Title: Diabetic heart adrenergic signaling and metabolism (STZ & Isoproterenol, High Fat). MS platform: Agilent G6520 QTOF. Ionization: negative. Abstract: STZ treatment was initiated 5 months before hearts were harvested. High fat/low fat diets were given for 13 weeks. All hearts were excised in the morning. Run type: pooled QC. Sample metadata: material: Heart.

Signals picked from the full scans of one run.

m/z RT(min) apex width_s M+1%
553.175 28.23 9.3e2 19 -
392.275 28.23 8.9e2 83 -
738.480 28.26 1.2e3 107 -
591.147 28.26 1.0e3 19 50
442.118 28.30 1.2e3 30 -
900.535 28.30 1.2e3 25 -
850.529 28.30 1.2e3 4 -
210.920 28.33 9.6e2 19 -
679.136 28.35 1.5e3 44 -
325.175 28.35 9.3e2 8 -
265.136 28.36 1.9e3 32 20
828.964 28.36 1.7e3 246 -
791.522 28.36 1.1e3 23 -
831.259 28.36 9.6e2 21 -
312.895 28.38 1.0e3 50 -
247.037 28.38 8.9e2 13 -
681.134 28.41 1.9e3 40 50
332.256 28.41 1.5e3 45 -
777.510 28.41 1.1e3 27 -
680.137 28.41 8.6e2 34 -
820.517 28.43 1.2e3 58 -
146.020 28.45 8.4e2 56 -
289.046 28.46 1.0e3 28 -
833.548 28.48 1.4e3 5 -
872.541 28.48 8.6e2 14 -
912.539 28.50 1.6e3 93 -
247.034 28.50 1.1e3 7 -
760.487 28.50 1.0e3 64 -
391.273 28.51 3.0e3 64 -
194.902 28.51 1.5e3 9 -
913.543 28.54 9.1e2 43 -
820.503 28.54 8.4e2 15 49
194.898 28.59 1.9e3 13 -
958.209 28.59 8.5e2 17 -
833.537 28.63 1.4e3 12 -
325.017 28.63 1.2e3 108 -
280.224 28.64 1.0e3 30 -
710.202 28.64 8.4e2 15 -
367.229 28.66 2.6e3 55 35
521.089 28.68 1.3e3 51 -
911.535 28.69 2.9e3 85 -
723.473 28.69 8.7e2 76 -
802.521 28.71 1.2e3 29 51
443.225 28.71 1.2e3 32 -
227.189 28.73 8.7e2 26 -
445.219 28.73 8.6e2 16 -
442.118 28.74 1.4e3 77 -
743.515 28.74 1.2e3 57 -
173.948 28.76 8.5e2 56 -
380.960 28.78 9.3e2 97 -
698.152 28.79 1.8e3 32 55
765.499 28.79 9.2e2 15 -
846.511 28.79 8.8e2 9 -
659.176 28.83 2.9e3 28 52
369.230 28.83 9.7e2 13 38
247.036 28.83 9.4e2 10 -
368.234 28.84 8.4e2 16 -
768.520 28.89 2.4e3 149 -
907.233 28.89 1.0e3 34 -
673.230 28.89 9.8e2 23 -
846.526 28.89 8.2e2 11 -
709.204 28.91 2.0e3 31 63
746.487 28.93 8.8e2 39 -
327.219 28.94 9.4e2 65 -
483.246 28.94 8.7e2 38 -
769.502 28.94 8.5e2 12 -
1187.709 28.96 2.4e3 123 -
593.347 28.98 9.5e2 63 48
853.246 28.98 9.1e2 32 -
834.511 29.01 1.9e3 39 -
804.528 29.01 9.9e2 78 -
1185.697 29.03 3.8e3 149 70
208.925 29.03 1.2e3 21 -
176.036 29.04 1.3e3 98 -
1190.730 29.04 1.2e3 89 -
194.896 29.04 1.1e3 8 -
289.046 29.06 1.1e3 153 -
1189.726 29.09 1.8e3 121 -
1188.713 29.09 1.5e3 129 -
777.498 29.09 9.0e2 6 -
820.527 29.11 9.7e2 12 -
391.269 29.11 9.3e2 9 -
901.541 29.13 1.2e3 67 -
844.534 29.14 1.2e3 116 -
699.459 29.14 9.4e2 33 -
866.548 29.16 1.8e3 234 -
521.089 29.16 9.0e2 32 -
260.906 29.16 8.3e2 28 -
780.472 29.19 1.2e3 8 -
846.514 29.19 9.3e2 22 49
259.909 29.21 1.1e3 98 -
802.515 29.21 1.0e3 17 -
391.275 29.21 8.7e2 12 -
636.188 29.22 9.4e2 28 -
791.529 29.26 1.0e3 78 -
825.519 29.27 1.8e3 57 -
849.523 29.29 2.1e3 133 -
325.019 29.29 8.8e2 52 -
777.491 29.29 8.5e2 14 -
769.481 29.31 8.8e2 41 -
